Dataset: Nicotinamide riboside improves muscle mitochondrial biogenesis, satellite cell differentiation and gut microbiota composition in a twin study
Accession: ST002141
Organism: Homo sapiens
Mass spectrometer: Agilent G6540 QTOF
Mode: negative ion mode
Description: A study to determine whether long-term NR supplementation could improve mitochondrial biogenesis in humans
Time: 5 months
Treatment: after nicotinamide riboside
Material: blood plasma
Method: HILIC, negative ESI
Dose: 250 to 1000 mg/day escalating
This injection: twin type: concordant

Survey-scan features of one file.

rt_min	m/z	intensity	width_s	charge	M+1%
11.47	741.008	8.6e2	6	-	-
11.48	623.001	1.1e3	26	-	-
11.48	629.008	9.3e2	8	-	-
11.48	537.004	9.2e2	12	-	-
11.48	831.004	9.0e2	33	-	-
11.48	280.986	8.2e2	9	-	-
11.48	941.010	7.7e2	7	-	-
11.49	685.001	1.1e3	27	-	-
11.49	446.998	1.1e3	16	-	-
11.49	352.987	1.0e3	5	-	-
11.49	837.003	9.1e2	51	-	-
11.49	901.005	8.5e2	20	1	62
11.49	931.008	8.5e2	90	-	-
11.49	290.989	7.6e2	7	-	-
11.50	340.996	1.1e3	12	-	-
11.50	506.994	1.1e3	30	-	-
11.50	712.995	1.1e3	10	-	-
11.50	476.995	1.0e3	9	-	-
11.50	570.996	1.0e3	25	-	-
11.50	290.995	8.9e2	6	-	-
11.50	609.006	8.5e2	4	-	-
11.50	638.992	8.3e2	2	-	-
11.50	985.007	7.6e2	15	-	-
11.51	633.000	1.1e3	30	-	-
11.51	529.001	1.0e3	12	-	-
11.51	765.006	9.3e2	20	-	-
11.51	694.996	9.3e2	6	-	-
11.51	808.991	8.7e2	5	-	-
11.51	714.996	8.2e2	7	-	-
11.52	598.996	1.1e3	10	-	-
11.52	693.001	1.0e3	52	-	-
11.52	444.993	9.0e2	6	-	-
11.52	689.005	8.3e2	9	-	-
11.52	827.005	8.0e2	56	-	-
11.52	897.007	7.9e2	43	-	-
11.52	875.001	7.6e2	3	-	-
11.53	486.994	9.1e2	8	-	-
11.53	364.996	8.7e2	12	-	-
11.53	880.999	7.8e2	13	-	-
11.53	899.005	7.4e2	3	-	-
11.54	322.994	1.1e3	10	-	-
11.54	448.996	1.1e3	45	-	-
11.54	362.992	1.1e3	38	-	-
11.54	463.002	9.8e2	13	-	-
11.54	354.994	9.7e2	18	-	-
11.54	617.003	9.6e2	8	-	-
11.54	747.004	9.4e2	10	-	-
11.54	743.003	9.2e2	22	-	-
11.54	843.005	8.6e2	30	-	-
11.54	860.998	8.1e2	14	-	-
11.54	1043.010	7.9e2	14	-	-
11.54	848.997	7.7e2	6	-	-
11.55	763.011	1.1e3	7	-	-
11.55	330.995	9.8e2	26	-	-
11.55	683.001	9.2e2	9	-	-
11.55	465.001	8.6e2	4	-	-
11.55	803.010	7.8e2	5	-	-
11.56	593.000	1.1e3	45	-	-
11.56	212.980	8.5e2	6	-	-
11.56	669.006	8.1e2	4	-	-
11.57	316.988	1.1e3	9	-	-
11.57	735.005	1.1e3	28	-	-
11.57	613.004	1.0e3	7	-	-
11.57	511.003	8.8e2	5	-	-
11.57	979.012	8.0e2	4	-	-
11.57	853.004	8.0e2	40	-	-
11.58	368.993	1.1e3	11	-	-
11.58	442.995	1.1e3	41	-	-
11.58	480.993	1.1e3	10	-	-
11.58	554.998	1.0e3	7	-	-
11.58	645.003	1.0e3	18	-	-
11.58	776.999	9.9e2	13	-	-
11.58	653.002	9.4e2	13	-	-
11.58	857.011	8.2e2	10	-	-
11.58	702.994	8.2e2	4	-	-
11.58	862.995	7.5e2	10	-	-
11.58	977.007	7.5e2	22	-	-
11.59	787.002	1.1e3	24	-	-
11.59	542.991	9.5e2	6	-	-
11.59	755.004	8.1e2	12	-	-
11.59	360.995	8.0e2	9	-	-
11.60	530.992	1.1e3	6	-	-
11.60	260.999	7.9e2	6	-	-
11.60	701.006	7.5e2	7	-	-
11.61	394.987	1.2e3	11	-	-
11.61	452.993	1.0e3	7	-	-
11.61	787.006	9.4e2	21	-	-
11.61	865.008	9.4e2	15	-	-
11.61	879.008	8.1e2	7	-	-
11.61	288.993	7.5e2	10	-	-
11.62	378.997	1.1e3	26	-	-
11.62	739.004	1.1e3	78	-	-
11.62	464.995	1.1e3	3	-	-
11.62	240.989	9.9e2	6	-	-
11.62	556.994	9.6e2	7	-	-
11.62	815.006	9.5e2	45	-	-
11.62	723.007	9.2e2	16	-	-
11.62	851.006	8.7e2	10	-	-
11.62	291.000	7.7e2	7	-	-
11.63	545.000	9.8e2	18	-	-
